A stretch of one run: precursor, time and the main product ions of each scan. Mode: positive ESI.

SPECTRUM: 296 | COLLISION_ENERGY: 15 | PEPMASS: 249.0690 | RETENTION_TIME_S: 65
mz  Intensity [%]
96.079  100.00
249.071  79.30
125.105  53.47
137.103  41.38
154.980  39.65
238.196  37.94
194.033  36.21
110.069  34.47
125.090  34.23
194.966  32.76
98.082  25.85

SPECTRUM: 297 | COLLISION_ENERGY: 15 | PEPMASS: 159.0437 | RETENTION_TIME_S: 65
mz  Intensity [%]
141.034  100.00
113.004  98.68
159.043  98.68
99.026  88.13
146.082  81.59
87.025  69.73
119.013  67.09
78.983  61.87
131.014  38.16
103.023  36.84
85.009  35.52
62.992  32.89
89.005  32.89
101.005  30.27
69.033  30.00
147.042  27.27
88.025  23.16
107.014  19.74

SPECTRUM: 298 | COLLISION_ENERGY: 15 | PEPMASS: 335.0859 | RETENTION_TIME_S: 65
mz  Intensity [%]
138.949  100.00
122.955  48.17
261.053  29.42
219.005  25.59
162.984  24.71
190.978  23.93
156.959  21.41
164.962  20.56
159.044  18.09
219.010  17.09
200.999  12.13
262.054  10.84
194.973  10.80
139.948  10.76
163.984  8.89
140.963  8.81
148.971  8.06
131.013  7.29

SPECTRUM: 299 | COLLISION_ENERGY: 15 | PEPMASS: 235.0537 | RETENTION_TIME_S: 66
mz  Intensity [%]
138.947  100.00
235.054  77.93
157.128  38.96
139.945  29.32
139.951  28.42
219.103  22.44
134.989  18.90
195.974  17.71
138.954  15.83
140.945  12.99
152.120  12.40
193.138  11.80
78.986  11.22
205.139  10.63
163.107  10.03
178.977  10.03

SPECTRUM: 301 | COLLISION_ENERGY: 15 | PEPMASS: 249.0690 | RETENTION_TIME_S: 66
mz  Intensity [%]
156.962  100.00
249.069  92.33
156.082  66.65
179.090  57.42
166.132  48.14
176.958  48.14
54.985  40.28
136.971  31.49
223.149  31.49
89.005  28.71

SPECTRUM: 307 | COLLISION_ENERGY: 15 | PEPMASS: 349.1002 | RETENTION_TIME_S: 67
mz  Intensity [%]
122.955  100.00
219.007  95.31
261.053  86.87
138.947  59.08
200.999  55.52
176.999  52.15
190.976  37.50
199.044  37.33
188.999  34.45
156.959  34.20
162.982  27.34
81.908  26.56
164.967  26.22
140.965  23.54
217.841  22.25
221.013  20.89
79.055  18.66
226.274  18.42

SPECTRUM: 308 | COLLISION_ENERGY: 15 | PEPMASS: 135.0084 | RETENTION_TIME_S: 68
mz  Intensity [%]
92.823  100.00
70.065  87.50
65.629  66.65
74.789  58.35
53.625  43.75

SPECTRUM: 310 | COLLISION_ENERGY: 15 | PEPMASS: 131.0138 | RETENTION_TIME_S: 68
mz  Intensity [%]
69.035  100.00
78.984  43.90
92.999  36.60
94.997  34.16

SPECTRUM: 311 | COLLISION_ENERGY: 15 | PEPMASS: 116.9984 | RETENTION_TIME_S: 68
mz  Intensity [%]
67.824  100.00
78.984  77.15
78.680  72.51
116.999  44.43
51.968  42.09

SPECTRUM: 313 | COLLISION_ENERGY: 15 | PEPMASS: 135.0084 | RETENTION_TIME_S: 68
mz  Intensity [%]
132.996  100.00
122.077  65.14
78.984  57.13
88.987  51.42

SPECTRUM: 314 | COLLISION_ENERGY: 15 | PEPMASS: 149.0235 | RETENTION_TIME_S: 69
mz  Intensity [%]
84.080  100.00
92.999  65.48
80.049  57.91
102.987  56.15
113.004  43.85
111.026  26.32
114.093  26.32
122.910  26.32
92.996  13.31

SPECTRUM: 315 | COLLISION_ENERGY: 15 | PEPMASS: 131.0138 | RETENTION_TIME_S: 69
mz  Intensity [%]
69.386  100.00
113.004  43.21
78.002  17.65
83.096  16.48

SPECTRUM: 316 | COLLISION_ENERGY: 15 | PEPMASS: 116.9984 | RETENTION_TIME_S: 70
mz  Intensity [%]
65.495  100.00

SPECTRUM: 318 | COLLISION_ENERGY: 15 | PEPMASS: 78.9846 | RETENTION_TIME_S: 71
mz  Intensity [%]
55.829  100.00
65.015  89.99
52.518  71.09
67.296  71.09
51.826  61.13
68.242  61.13
55.789  59.96
71.231  59.96
58.792  49.68
74.855  48.85
74.434  47.75
51.784  43.31
66.620  43.31
59.920  42.21
63.548  41.11
66.438  39.99
75.742  39.99
69.093  32.20

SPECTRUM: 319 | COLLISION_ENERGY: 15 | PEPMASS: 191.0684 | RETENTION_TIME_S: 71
mz  Intensity [%]
77.006  100.00
93.002  86.77
159.041  74.41
131.026  59.77
115.020  58.84
116.996  57.86
123.023  50.15
109.075  47.24
113.004  41.46
78.984  40.50
103.019  38.57
131.050  38.57
133.031  38.57
53.987  37.60
137.082  36.65
79.056  33.74
77.003  32.86
148.083  32.79

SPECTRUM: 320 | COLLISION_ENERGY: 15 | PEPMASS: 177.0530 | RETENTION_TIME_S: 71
mz  Intensity [%]
78.985  100.00
131.014  79.59
135.009  63.67
129.038  47.75
132.013  47.75
141.034  47.75
159.040  43.55
96.993  37.70
160.046  37.70
93.000  33.52
103.019  32.67
62.990  31.84
117.999  24.29
113.006  19.06
115.017  17.59
85.010  15.92
105.000  15.92
160.924  13.23

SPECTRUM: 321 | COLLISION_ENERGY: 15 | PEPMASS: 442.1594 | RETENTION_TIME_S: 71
mz  Intensity [%]
159.044  100.00
78.985  15.43
147.045  11.43
163.133  9.14
177.050  8.86
106.980  8.00
362.670  7.71
417.824  7.71
116.998  6.85
160.044  6.77
178.057  6.57
161.044  6.29
297.289  6.29
436.859  6.29
267.109  4.86
160.050  4.59
200.927  4.57
407.015  4.57

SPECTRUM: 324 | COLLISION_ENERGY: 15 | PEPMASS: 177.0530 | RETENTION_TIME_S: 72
mz  Intensity [%]
159.043  100.00
116.999  77.44
78.984  68.36
115.018  65.28
93.054  57.86
97.008  54.88
104.999  49.02
103.021  42.16
164.062  41.19
113.005  40.19
141.038  34.30
92.998  30.40
160.044  29.32
135.007  26.46
112.030  23.54
88.029  21.57
79.985  14.71
89.004  14.71

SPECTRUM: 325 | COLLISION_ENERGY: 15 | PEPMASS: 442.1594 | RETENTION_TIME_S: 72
mz  Intensity [%]
159.045  100.00
177.052  37.70
261.054  26.86
200.935  22.01
135.008  21.20
193.116  17.15
317.007  14.93
161.042  14.55
350.015  14.55
335.081  13.06
292.708  12.31
105.999  9.33
179.140  8.58
188.122  8.58
235.052  7.46
200.963  7.09
160.048  5.60
201.095  5.60

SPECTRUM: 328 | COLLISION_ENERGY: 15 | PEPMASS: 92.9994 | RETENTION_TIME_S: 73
mz  Intensity [%]
68.620  100.00
60.157  70.21
60.071  60.50
66.398  57.91
71.963  55.13
59.998  46.61

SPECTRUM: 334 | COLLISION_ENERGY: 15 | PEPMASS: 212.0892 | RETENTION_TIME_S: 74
mz  Intensity [%]
176.071  100.00
122.955  96.09
119.075  75.20
121.028  72.80
86.123  69.92
73.014  68.95
86.009  63.09
78.986  59.23
107.875  59.23
50.958  59.08
95.063  51.46
130.132  46.61
169.900  46.61
83.901  46.51
156.958  45.53
171.997  44.65
87.098  43.70
103.878  42.72

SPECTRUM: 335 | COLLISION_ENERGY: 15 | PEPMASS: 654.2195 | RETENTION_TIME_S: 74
mz  Intensity [%]
159.042  100.00
159.047  86.47
415.907  72.51
453.756  55.57
117.003  52.73
540.144  52.73
380.015  48.05
504.692  44.26
443.194  42.38
298.172  41.46
335.087  40.01
387.064  39.55
335.081  39.09
56.936  35.79
307.208  34.84
129.032  26.37
526.812  26.37
177.054  25.44

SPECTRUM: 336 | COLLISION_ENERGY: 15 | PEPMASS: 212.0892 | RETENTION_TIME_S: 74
mz  Intensity [%]
155.147  100.00
141.103  76.76
169.143  67.43
168.004  65.14
176.067  60.45
160.051  53.47
170.972  51.17
78.985  48.46
194.974  44.19
126.101  41.87
140.965  37.21
147.042  34.89
194.095  32.57

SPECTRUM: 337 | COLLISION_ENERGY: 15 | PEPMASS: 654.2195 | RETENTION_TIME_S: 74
mz  Intensity [%]
159.041  100.00
233.094  26.64
177.054  24.35
491.215  22.05
555.438  22.05
574.712  21.13
261.048  20.68
185.134  19.75
382.447  16.99
391.039  13.32
130.041  12.40
445.262  12.40
510.828  11.02
289.847  10.57
111.026  10.11
178.051  9.65
161.044  9.19
456.312  8.73

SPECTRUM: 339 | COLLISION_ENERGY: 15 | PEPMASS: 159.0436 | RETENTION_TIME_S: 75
mz  Intensity [%]
117.000  100.00
131.016  86.47
55.939  72.31
159.044  68.90
129.036  58.11
75.092  56.74
53.903  48.66
101.004  43.02
78.111  42.58
86.989  41.21
112.862  39.16
111.023  33.76
113.007  33.52
63.058  33.11
104.998  32.42
82.888  31.76
93.050  31.08
97.093  27.03

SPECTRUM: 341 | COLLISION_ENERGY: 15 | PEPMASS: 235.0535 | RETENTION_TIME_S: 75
mz  Intensity [%]
138.947  100.00
156.958  72.61
136.082  53.66
166.942  45.26
126.098  39.99
163.106  38.94
74.995  36.84
219.170  36.84
161.040  32.64
192.130  32.54
166.092  28.42
102.004  27.37
141.096  27.37
195.969  27.37
217.921  27.37
99.081  25.27
139.950  25.27
160.044  25.27

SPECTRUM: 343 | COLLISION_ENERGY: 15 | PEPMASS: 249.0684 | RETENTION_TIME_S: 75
mz  Intensity [%]
84.082  100.00
188.996  85.99
211.149  83.98
219.014  62.01
127.058  53.71
149.066  50.00
150.089  50.00
156.016  50.00
122.952  46.00
138.954  37.99
165.959  37.99
179.979  37.99

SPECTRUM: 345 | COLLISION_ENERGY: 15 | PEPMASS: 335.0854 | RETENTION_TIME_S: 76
mz  Intensity [%]
138.949  100.00
261.052  38.57
219.009  35.42
156.959  29.52
162.984  22.97
122.954  22.19
190.979  17.93
200.998  15.88
159.044  15.33
164.962  15.14
202.976  12.90
194.973  11.79
140.965  10.75
139.947  10.64
146.954  10.34
166.940  9.84
176.962  8.50
78.983  8.09

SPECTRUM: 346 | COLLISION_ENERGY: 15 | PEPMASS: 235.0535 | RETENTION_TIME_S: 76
mz  Intensity [%]
138.950  100.00
235.052  95.80
156.960  39.16
166.940  35.67
139.954  29.37
164.113  26.56
140.943  25.88
193.137  24.46
122.954  21.68
118.080  21.52
102.926  20.98
120.942  20.94
120.057  18.01
124.083  17.48
191.158  15.38
201.001  14.69
135.989  13.99
143.067  13.28

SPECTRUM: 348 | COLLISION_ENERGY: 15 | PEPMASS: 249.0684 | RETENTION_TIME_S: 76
mz  Intensity [%]
138.950  100.00
164.113  46.66
156.019  45.56
149.101  32.23
213.072  28.86
206.187  27.78
235.065  22.22
223.073  22.08

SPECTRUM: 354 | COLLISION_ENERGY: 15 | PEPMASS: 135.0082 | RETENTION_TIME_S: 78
mz  Intensity [%]
81.053  100.00
59.061  77.05
104.997  77.05
93.002  42.04

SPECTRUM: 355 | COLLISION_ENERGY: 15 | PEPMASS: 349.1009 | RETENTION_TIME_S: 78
mz  Intensity [%]
138.949  100.00
261.052  98.34
219.009  85.84
122.955  77.98
162.984  68.55
190.977  65.62
156.959  53.76
200.997  35.82
140.963  35.28
148.966  34.30
219.014  31.96
61.894  24.91
164.962  19.65
333.188  19.37
136.969  18.23
188.995  17.96
221.009  17.42
262.051  17.32

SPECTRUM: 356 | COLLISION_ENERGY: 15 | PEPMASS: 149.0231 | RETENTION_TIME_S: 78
mz  Intensity [%]
149.022  100.00
140.031  83.84
93.000  81.25
141.831  62.06
89.003  59.38
95.017  59.38
62.989  50.00
77.004  46.88

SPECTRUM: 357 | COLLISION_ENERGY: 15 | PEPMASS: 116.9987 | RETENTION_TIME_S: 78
mz  Intensity [%]
112.282  100.00

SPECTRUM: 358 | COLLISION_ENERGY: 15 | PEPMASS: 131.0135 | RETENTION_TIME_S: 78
mz  Intensity [%]
65.027  100.00
95.997  88.48
78.147  53.86

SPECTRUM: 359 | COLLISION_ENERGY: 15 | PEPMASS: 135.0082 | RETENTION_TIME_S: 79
mz  Intensity [%]
105.000  100.00
135.007  51.37

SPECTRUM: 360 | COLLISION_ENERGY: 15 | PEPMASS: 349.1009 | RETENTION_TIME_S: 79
mz  Intensity [%]
219.007  100.00
261.051  60.06
138.949  53.76
200.997  35.82
162.984  34.40
122.953  28.61
166.962  28.20
164.963  27.83
190.973  24.49
123.955  24.12
156.958  17.55
188.998  15.78
78.984  14.37
122.957  13.07
140.968  12.99
139.946  10.46
262.055  10.13
111.091  10.11

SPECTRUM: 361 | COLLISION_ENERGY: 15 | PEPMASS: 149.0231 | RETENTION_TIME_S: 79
mz  Intensity [%]
77.006  100.00
113.003  100.00
119.011  71.14
121.031  42.31
95.059  36.55
88.075  32.69
91.023  28.86
120.021  28.86
132.100  28.86

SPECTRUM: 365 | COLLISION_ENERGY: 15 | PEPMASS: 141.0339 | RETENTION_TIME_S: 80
mz  Intensity [%]
135.073  100.00
127.019  56.25
127.087  45.83
70.065  31.25
86.012  30.27
83.969  29.17

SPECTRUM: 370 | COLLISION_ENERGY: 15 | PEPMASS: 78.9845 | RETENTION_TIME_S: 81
mz  Intensity [%]
60.133  100.00
74.779  82.47
62.390  81.15
52.195  74.32
63.153  74.32
53.544  68.95
68.580  68.70
52.552  67.58
59.565  67.58
65.347  66.26
62.462  64.65
72.362  59.52
70.118  54.10
65.449  51.37
67.272  51.37
63.070  48.66
76.479  48.66
55.942  45.97

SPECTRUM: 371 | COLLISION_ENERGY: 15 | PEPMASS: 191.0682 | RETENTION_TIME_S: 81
mz  Intensity [%]
103.019  100.00
159.045  78.76
113.105  74.02
85.010  51.22
85.995  42.60
103.023  36.72
131.015  35.11
138.949  35.08
114.997  31.32
96.992  30.37
78.983  28.47
138.100  24.67
87.025  23.72
129.036  21.83
77.006  19.95
114.002  19.92
113.023  18.98
89.005  18.03

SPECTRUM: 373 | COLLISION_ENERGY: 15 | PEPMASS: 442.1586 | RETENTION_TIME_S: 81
mz  Intensity [%]
159.044  100.00
336.037  25.59
110.082  13.88
160.048  12.83
405.894  12.65
367.134  11.41
140.840  10.79
162.983  10.79
296.279  10.79
63.016  10.40
191.979  9.87
214.032  9.87
105.067  9.56
131.013  9.56
160.042  8.14
133.064  8.01
179.049  8.01
127.019  7.09

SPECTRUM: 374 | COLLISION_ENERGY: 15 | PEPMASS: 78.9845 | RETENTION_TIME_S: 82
mz  Intensity [%]
55.956  100.00
57.424  23.13
64.945  18.18

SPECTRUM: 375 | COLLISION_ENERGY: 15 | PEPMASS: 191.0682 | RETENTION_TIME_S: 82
mz  Intensity [%]
101.003  100.00
87.024  51.86
77.005  48.14
160.049  48.14
150.078  43.21
107.015  41.97
159.044  37.30
116.995  36.33
132.995  35.79
133.033  32.10
155.113  25.93
78.986  24.69
85.012  23.46
116.999  22.34
150.098  20.98
103.880  18.52
124.059  18.52
141.035  18.52

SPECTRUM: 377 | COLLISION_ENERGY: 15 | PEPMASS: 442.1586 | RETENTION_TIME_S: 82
mz  Intensity [%]
177.054  100.00
159.043  61.33
135.012  53.71
159.047  49.88
78.985  41.75
311.369  36.74
328.347  36.74
62.990  31.64
135.111  31.64
349.094  26.54
159.067  25.51
129.031  24.49
118.996  23.47
279.128  23.47
135.008  23.12
103.019  22.45
394.425  22.45
111.025  21.42

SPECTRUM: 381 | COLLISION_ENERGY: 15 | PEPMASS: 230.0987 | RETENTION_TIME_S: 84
mz  Intensity [%]
159.045  100.00
97.978  97.90
138.142  85.25
129.035  77.88
222.085  73.68
205.861  68.41
185.907  67.38
111.025  60.01
80.094  57.91
192.874  57.91
140.946  52.64
225.916  52.64
101.855  50.54
114.111  49.46
135.169  48.41
68.910  45.26
122.882  44.21
113.004  43.16

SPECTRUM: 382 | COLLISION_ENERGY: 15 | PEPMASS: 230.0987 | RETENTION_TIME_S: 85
mz  Intensity [%]
98.086  100.00
116.996  98.29
155.115  98.00
128.956  87.99
227.009  85.99
146.036  81.98
143.014  79.98
135.010  74.02
148.027  74.02
213.983  72.02
159.037  71.92
160.046  68.02
159.044  64.16
154.981  56.01
117.001  52.69
95.049  51.37
191.150  48.00
127.080  41.99

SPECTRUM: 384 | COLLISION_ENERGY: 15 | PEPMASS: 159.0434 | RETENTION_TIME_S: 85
mz  Intensity [%]
116.998  100.00
72.913  90.82
131.014  88.57
113.003  86.23
76.096  75.88
159.046  71.24
111.958  71.09
131.010  69.24
87.122  67.82
122.885  67.82
56.064  66.65
85.976  65.53
118.001  65.53
62.990  63.23
65.934  62.06
134.902  62.06
146.968  62.06
94.936  56.30

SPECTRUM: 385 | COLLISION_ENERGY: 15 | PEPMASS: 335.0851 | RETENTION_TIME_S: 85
mz  Intensity [%]
138.949  100.00
261.052  67.72
219.007  58.50
122.954  43.65
156.959  33.81
162.983  31.30
164.963  28.08
140.965  21.62
190.977  19.98
194.972  19.01
159.044  18.14
262.053  13.45
202.980  13.06
200.997  11.29
139.949  10.84
201.003  10.03
176.962  9.43
220.988  7.65

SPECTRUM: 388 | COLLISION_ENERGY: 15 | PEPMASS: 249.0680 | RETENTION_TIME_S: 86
mz  Intensity [%]
190.124  100.00
106.962  67.29
88.074  55.76
122.952  55.76
176.996  48.07
136.064  42.31
138.949  36.55
192.994  34.62
204.995  34.62
163.118  32.69
137.972  28.86
150.099  28.86
160.034  28.86

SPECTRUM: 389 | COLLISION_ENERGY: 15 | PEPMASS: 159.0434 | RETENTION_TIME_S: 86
mz  Intensity [%]
77.006  100.00
113.006  83.54
116.999  76.46
89.005  74.12
159.042  58.84
87.026  57.62
131.015  56.49
118.995  54.10
133.031  52.93
63.990  47.07
129.032  47.07
118.004  36.11
78.983  35.30
111.023  35.30
77.039  31.76
126.994  31.76
77.102  24.71
62.989  23.54

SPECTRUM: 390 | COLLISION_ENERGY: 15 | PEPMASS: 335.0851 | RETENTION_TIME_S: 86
mz  Intensity [%]
138.948  100.00
219.008  31.49
122.954  24.07
156.959  17.65
159.044  17.32
164.961  17.11
162.984  15.87
194.971  14.98
261.055  13.96
190.976  13.64
176.962  13.00
200.996  10.81
261.048  10.49
220.988  9.69
139.948  9.49
164.966  7.91
79.053  6.42
140.965  6.30

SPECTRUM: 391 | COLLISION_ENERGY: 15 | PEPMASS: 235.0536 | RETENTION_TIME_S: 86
mz  Intensity [%]
235.053  100.00
138.948  72.07
174.968  49.56
162.985  42.33
174.987  29.74
83.059  27.03
200.997  26.12
122.954  23.43
139.131  23.43
199.032  22.52
139.948  22.47
152.115  22.41
132.053  20.72
178.981  20.72
120.937  19.82
147.155  19.82
166.944  18.48
193.141  18.02

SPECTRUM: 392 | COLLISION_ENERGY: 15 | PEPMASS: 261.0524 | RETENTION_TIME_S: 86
mz  Intensity [%]
122.953  100.00
78.984  54.44
203.180  53.37
138.947  47.92
219.164  47.92
164.986  42.09
247.067  38.11
174.987  35.94
176.963  32.67
146.952  31.59
88.987  31.40
146.986  28.32
81.069  28.25
156.959  28.12
105.891  26.15
175.980  26.15
115.021  25.05
184.836  22.88

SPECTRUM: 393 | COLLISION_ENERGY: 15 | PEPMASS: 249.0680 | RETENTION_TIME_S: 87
mz  Intensity [%]
249.067  100.00
121.077  51.03
122.958  46.68
138.949  24.98
122.952  19.54
124.973  19.54
191.014  19.54
191.978  17.37
79.055  16.28
143.969  15.20

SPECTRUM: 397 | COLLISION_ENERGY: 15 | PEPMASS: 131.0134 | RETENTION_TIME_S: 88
mz  Intensity [%]
67.888  100.00
51.053  83.35
66.037  62.21
72.004  60.01
127.132  52.93
70.100  47.78
69.053  45.56
56.967  44.29
99.882  43.33
90.032  41.11
58.948  38.89
100.916  38.89
104.997  35.55
86.991  32.23
62.992  31.10
71.974  31.10
80.996  31.10
89.099  31.10

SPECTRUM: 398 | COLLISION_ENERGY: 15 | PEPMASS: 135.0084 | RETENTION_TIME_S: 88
mz  Intensity [%]
57.242  100.00
63.256  45.14
70.323  36.96
91.209  35.47
108.849  35.47
57.494  30.64
85.969  25.81
62.990  24.18

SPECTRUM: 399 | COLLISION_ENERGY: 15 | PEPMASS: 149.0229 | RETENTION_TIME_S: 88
mz  Intensity [%]
89.007  100.00
93.000  72.61
120.052  46.44
77.006  32.06
70.065  26.20
113.003  23.47
104.995  22.62
78.982  17.86
131.010  17.61
77.003  10.96

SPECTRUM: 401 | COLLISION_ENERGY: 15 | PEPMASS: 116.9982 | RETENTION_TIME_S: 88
mz  Intensity [%]
51.789  100.00

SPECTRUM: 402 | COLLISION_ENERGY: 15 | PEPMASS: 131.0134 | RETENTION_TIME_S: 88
mz  Intensity [%]
80.999  100.00
113.006  59.38
74.043  50.00
114.006  46.88

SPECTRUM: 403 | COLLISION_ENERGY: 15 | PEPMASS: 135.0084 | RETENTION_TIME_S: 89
mz  Intensity [%]
105.000  100.00
123.008  71.53
55.347  57.71
61.984  57.71

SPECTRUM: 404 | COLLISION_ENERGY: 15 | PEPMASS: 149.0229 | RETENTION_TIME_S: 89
mz  Intensity [%]
77.006  100.00
111.012  43.12
84.081  40.80
93.002  31.47
117.054  31.47
78.984  24.48
91.022  20.97
118.030  20.59
149.022  18.64
62.990  17.48
94.000  16.31

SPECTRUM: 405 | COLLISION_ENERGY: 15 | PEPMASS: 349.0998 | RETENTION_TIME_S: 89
mz  Intensity [%]
219.007  100.00
138.949  63.87
261.054  57.32
162.984  43.21
190.977  32.47
122.953  27.76
189.001  25.66
262.055  24.94
191.978  21.73
146.957  16.85
182.989  14.33
164.963  13.92
220.009  13.57
124.949  13.40
124.968  13.01
140.964  13.01
253.317  11.29
314.144  9.76

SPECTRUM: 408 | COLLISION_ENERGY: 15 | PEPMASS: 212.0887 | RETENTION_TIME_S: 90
mz  Intensity [%]
152.028  100.00
100.051  96.83
178.030  76.61
72.071  69.04
65.052  62.74
77.937  62.74
130.953  59.57
134.168  59.57
133.970  56.40
122.954  55.32
175.169  55.32
130.029  47.88
118.990  45.75
171.867  45.75
50.050  44.68
83.018  44.68
84.057  44.68
96.994  44.68

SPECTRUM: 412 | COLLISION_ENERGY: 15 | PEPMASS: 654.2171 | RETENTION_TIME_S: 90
mz  Intensity [%]
159.044  100.00
418.066  70.90
166.040  60.45
358.883  55.76
519.987  54.74
632.776  52.10
332.908  49.51
420.348  49.00
149.104  47.95
375.446  44.31
253.887  40.65
504.034  38.57
301.842  38.06
287.285  37.52
399.969  37.01
447.693  35.96
599.348  35.45
299.175  34.91

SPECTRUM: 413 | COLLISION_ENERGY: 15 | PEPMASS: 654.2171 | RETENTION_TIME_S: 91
mz  Intensity [%]
159.043  100.00
526.206  39.06
550.091  35.35
549.100  29.96
521.321  22.22
555.803  20.87
527.208  16.50
562.988  16.16
552.814  15.82
601.698  15.15
429.846  13.81
370.993  13.46
431.830  13.13
553.985  13.13
611.729  13.13
464.350  12.46
648.983  12.46
271.093  12.12

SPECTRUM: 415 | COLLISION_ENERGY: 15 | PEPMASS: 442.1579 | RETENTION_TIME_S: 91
mz  Intensity [%]
135.008  100.00
159.045  90.82
345.394  89.40
336.734  85.06
364.016  85.06
310.183  73.78
264.087  67.68
385.047  60.74
437.259  60.74
204.945  54.69
349.767  53.81
102.039  52.93
370.694  52.93
137.982  52.05
211.823  50.34
189.206  49.46
103.960  47.22
102.023  46.88

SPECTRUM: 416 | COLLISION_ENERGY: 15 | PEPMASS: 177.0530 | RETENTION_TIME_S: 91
mz  Intensity [%]
141.037  100.00
78.983  90.87
89.008  88.23
116.995  69.63
159.043  68.60
160.045  68.60
111.024  59.81
131.013  59.81
118.003  56.88
135.008  52.93
103.019  51.86
104.999  45.80
132.012  44.58
78.986  41.48
62.991  33.33
86.012  30.40
80.980  27.37
132.007  27.25

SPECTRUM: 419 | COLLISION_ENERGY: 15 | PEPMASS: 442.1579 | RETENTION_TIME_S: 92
mz  Intensity [%]
159.047  100.00
159.042  94.24
135.008  63.43
160.043  58.89
177.056  29.44
78.987  23.78
234.150  22.08
261.054  22.08
323.105  21.52
329.217  20.95
129.034  19.82
336.148  15.86
393.815  15.86
350.909  13.59
133.031  11.33
128.832  10.76
260.121  10.76
131.012  10.13

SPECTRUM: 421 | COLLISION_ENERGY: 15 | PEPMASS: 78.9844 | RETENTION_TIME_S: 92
mz  Intensity [%]
61.792  100.00

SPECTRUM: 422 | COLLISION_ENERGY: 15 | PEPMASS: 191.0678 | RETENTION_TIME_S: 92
mz  Intensity [%]
159.043  100.00
116.998  69.24
103.019  34.55
115.019  32.62
152.113  24.10
101.002  22.28
132.991  20.00
93.000  15.00
67.057  13.18
133.029  12.73
191.065  11.82
122.082  11.36
119.013  10.00
129.031  10.00
164.962  10.00
117.004  9.79
77.004  9.45
147.059  8.64

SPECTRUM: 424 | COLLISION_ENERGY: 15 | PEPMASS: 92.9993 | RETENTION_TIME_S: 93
mz  Intensity [%]
74.914  100.00
78.976  68.60
56.971  55.13
65.011  48.10
67.095  47.24
74.048  41.63
80.878  41.63
85.869  40.50
90.906  34.64
60.928  33.42
69.971  32.62
88.000  31.49
68.950  27.00
67.068  26.81
85.996  25.81
81.111  24.74
83.041  24.74
79.951  22.34

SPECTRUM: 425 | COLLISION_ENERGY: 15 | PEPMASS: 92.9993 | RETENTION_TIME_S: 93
mz  Intensity [%]
90.875  100.00
67.156  66.65
70.454  57.57
86.396  57.57

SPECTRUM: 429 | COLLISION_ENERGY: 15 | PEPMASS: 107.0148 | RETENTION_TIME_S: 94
mz  Intensity [%]
85.389  100.00

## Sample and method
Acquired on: Waters SYNAPT G2-S
